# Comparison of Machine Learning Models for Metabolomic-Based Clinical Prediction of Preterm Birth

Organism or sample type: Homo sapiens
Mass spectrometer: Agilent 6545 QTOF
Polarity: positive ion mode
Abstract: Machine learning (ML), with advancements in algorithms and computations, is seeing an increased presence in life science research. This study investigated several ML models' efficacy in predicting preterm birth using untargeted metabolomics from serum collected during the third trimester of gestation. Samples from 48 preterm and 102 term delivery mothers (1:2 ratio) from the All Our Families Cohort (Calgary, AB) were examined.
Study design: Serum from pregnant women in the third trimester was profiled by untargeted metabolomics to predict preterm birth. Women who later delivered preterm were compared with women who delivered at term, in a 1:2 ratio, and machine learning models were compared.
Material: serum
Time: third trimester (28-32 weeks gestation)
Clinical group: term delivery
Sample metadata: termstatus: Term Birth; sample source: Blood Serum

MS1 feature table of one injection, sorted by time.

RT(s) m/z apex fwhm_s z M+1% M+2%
153 279.130 8.4e2 6 - - -
154 243.083 4.4e3 8 - - -
154 175.107 2.7e3 9 - - -
155 310.127 1.4e3 14 - - -
156 189.043 4.5e3 6 1 7 -
156 328.138 3.7e3 17 1 15 -
156 87.080 1.9e3 6 - - -
156 185.078 3.7e3 13 1 9 -
156 118.046 1.9e3 6 - - -
156 92.536 1.8e3 6 - - -
157 211.057 1.3e3 14 - - -
157 228.089 1.5e3 28 - - -
158 203.052 2.4e3 8 - - -
158 116.071 1.1e3 15 - - -
159 159.065 1.1e3 7 - - -
160 158.117 4.6e3 6 1 9 -
160 173.080 3.3e3 11 1 9 -
160 239.077 9.1e2 8 - - -
160 204.123 2.4e3 6 - - -
160 114.091 2.3e3 9 - - -
161 285.178 1.3e3 6 - - -
161 90.091 3.3e3 8 - - -
162 261.058 1.5e3 6 - - -
162 125.070 4.1e3 6 - - -
164 192.062 4.5e3 7 1 9 -
164 180.101 9.8e2 6 - - -
164 249.126 1.0e3 7 - - -
165 231.083 1.8e3 10 - - -
165 186.073 1.1e3 6 - - -
165 187.094 1.5e3 6 - - -
165 125.059 1.0e3 5 - - -
166 205.044 2.2e3 7 - - -
167 261.120 1.9e3 14 - - -
169 184.040 3.6e3 7 - - -
169 181.093 1.2e3 15 - - -
169 240.122 1.5e3 14 - - -
169 219.112 1.1e3 5 - - -
169 224.126 1.5e3 6 - - -
170 216.123 2.0e3 4 - - -
170 334.172 1.5e3 6 - - -
170 194.118 8.6e2 12 - - -
170 185.042 1.3e3 7 - - -
170 233.099 1.0e3 39 - - -
170 299.159 1.0e3 5 - - -
170 307.161 9.0e2 6 - - -
170 147.053 4.3e3 8 1 8 -
170 321.141 2.3e3 6 1 18 -
171 182.079 1.4e3 7 - - -
171 218.175 1.1e3 4 - - -
171 245.099 6.4e3 6 1 11 -
171 320.157 2.6e3 5 - - -
172 224.089 1.0e3 9 - - -
172 171.062 3.5e3 5 - - -
172 197.078 3.3e3 6 - - -
173 201.073 2.8e3 5 - - -
173 130.159 1.9e3 31 - - -
173 167.067 3.1e3 5 - - -
173 215.088 2.6e3 6 1 14 -
173 130.065 1.4e3 9 - - -
174 228.084 1.6e3 3 - - -
174 206.102 9.1e2 4 - - -
174 191.092 9.0e2 5 - - -
174 342.155 8.5e2 4 - - -
174 212.127 1.1e3 11 - - -
175 255.083 1.7e3 9 - - -
175 302.146 1.4e3 6 - - -
175 259.074 2.4e3 5 1 14 -
175 222.078 1.5e3 4 - - -
176 123.091 1.5e3 39 - - -
176 164.068 2.7e3 6 - - -
176 184.169 1.8e3 4 - - -
177 555.275 1.0e3 4 - - -
177 212.148 1.8e3 5 - - -
177 219.053 1.6e3 5 - - -
177 233.077 1.8e3 4 - - -
177 117.540 8.6e2 5 - - -
178 138.053 1.7e3 7 - - -
178 116.070 1.8e3 7 - - -
178 125.107 8.3e2 5 - - -
179 242.099 1.7e3 6 - - -
179 379.710 3.6e3 4 2 36 -
179 181.047 1.3e3 7 - - -
179 273.093 1.3e3 6 - - -
180 195.062 2.0e3 7 - - -
180 180.063 1.8e3 16 - - -
180 228.120 1.1e3 4 - - -
180 437.310 1.2e3 4 1 34 -
181 121.520 1.1e3 4 - - -
181 231.083 5.3e3 4 1 8 -
181 218.138 1.7e3 3 - - -
181 207.023 9.2e2 4 - - -
181 249.063 9.1e2 4 - - -
182 232.154 5.3e3 5 1 15 -
182 147.030 1.9e3 147 - - -
182 203.088 1.1e3 9 - - -
182 178.122 9.1e2 23 - - -
182 289.124 1.1e3 6 - - -
183 231.119 2.7e3 4 1 12 -
183 238.107 1.5e3 4 - - -
183 239.138 5.4e3 9 1 12 -
184 167.067 2.3e3 6 - - -
184 171.098 5.1e3 3 1 9 -
184 176.073 3.0e3 5 - - -
184 170.117 2.9e3 4 1 12 -
184 183.073 2.7e3 4 - - -
184 192.062 1.3e3 6 - - -
184 201.073 4.5e3 6 1 8 -
184 140.068 4.1e3 24 - - -
184 215.088 2.4e3 5 - - -
185 185.078 3.8e3 4 - - -
185 257.098 3.3e3 5 1 13 -
185 163.034 8.2e2 9 - - -
185 229.069 4.9e3 6 1 10 -
185 169.096 1.7e3 4 - - -
185 279.131 1.1e3 12 - - -
185 239.088 1.1e3 5 - - -
185 227.052 1.0e3 5 - - -
185 81.520 9.0e2 47 - - -
185 432.223 1.6e3 4 - - -
185 165.052 9.4e2 7 - - -
185 130.526 8.2e2 5 - - -
186 184.094 1.2e3 5 - - -
186 144.101 1.6e3 5 - - -
186 199.094 3.9e3 7 1 12 -
186 261.121 2.7e3 15 - - -
186 201.110 1.7e3 5 - - -
187 84.960 2.9e3 180 - - -
187 186.112 8.4e2 4 - - -
187 172.133 3.1e3 4 1 13 -
188 182.078 2.2e3 10 - - -
188 200.127 8.6e2 4 - - -
188 224.089 1.8e3 9 - - -
188 170.081 1.3e3 11 - - -
188 144.080 8.3e2 9 - - -
189 219.053 5.5e3 5 1 10 -
189 107.541 1.5e3 5 - - -
189 251.055 1.4e3 4 - - -
189 212.092 9.0e2 14 - - -
189 101.950 1.1e3 52 - - -
190 87.028 1.5e3 5 - - -
190 227.138 3.5e3 4 1 12 -
190 173.080 1.8e3 6 - - -
190 329.203 8.3e2 4 - - -
191 156.102 1.7e3 4 - - -
191 242.100 1.2e3 5 - - -
191 258.205 8.4e2 4 - - -
191 168.099 1.9e3 5 - - -
192 287.109 3.0e3 5 - - -
192 146.117 2.0e3 3 - - -
192 126.055 1.6e3 4 - - -
192 100.112 1.2e3 3 - - -
192 108.044 9.2e2 4 - - -
192 185.128 5.5e3 4 1 13 -
192 231.083 2.4e3 6 1 10 -
192 247.114 2.2e3 6 - - -
192 211.093 4.6e3 21 - - -
193 126.090 9.1e2 5 - - -
193 208.094 2.4e3 11 - - -
193 221.090 2.2e3 6 - - -
193 201.134 1.4e3 3 - - -
193 142.086 8.5e2 7 - - -
194 143.070 2.5e3 4 - - -
194 214.143 1.6e3 3 - - -
194 165.052 1.1e3 4 - - -
194 334.172 9.3e2 5 - - -
195 199.058 9.9e2 5 - - -
195 249.064 1.5e3 4 - - -
196 165.112 6.0e3 3 1 8 -
196 276.143 2.4e3 4 1 19 -
196 144.101 1.3e3 5 - - -
196 153.052 1.3e3 5 - - -
196 102.033 1.3e3 4 - - -
196 182.138 1.2e3 4 - - -
196 103.075 9.8e2 3 - - -
196 255.083 9.2e2 10 - - -
196 260.110 9.1e2 4 - - -
196 201.073 4.6e3 5 - - -
196 175.034 2.8e3 5 - - -
196 491.655 1.8e3 3 2 38 -
196 164.068 1.3e3 7 - - -
196 472.681 8.7e2 4 2 54 -
196 244.128 8.5e2 3 - - -
196 335.157 8.4e2 9 - - -
196 404.214 5.9e3 3 1 16 -
196 283.164 1.8e3 10 - - -
196 169.017 1.4e3 5 - - -
196 966.337 8.8e2 3 1 49 -
197 189.075 1.5e3 4 - - -
197 256.115 1.2e3 5 - - -
198 250.104 1.3e3 5 - - -
198 243.144 1.1e3 5 - - -
198 258.169 2.5e3 3 1 14 -
198 273.130 1.8e3 9 1 17 -
198 156.113 3.2e3 4 1 11 -
198 207.072 9.7e2 2 - - -
199 191.092 6.3e3 3 1 14 -
199 197.128 1.0e3 3 - - -
200 199.058 2.1e3 4 - - -
200 582.297 1.4e3 5 1 38 -
200 115.075 1.1e3 4 - - -
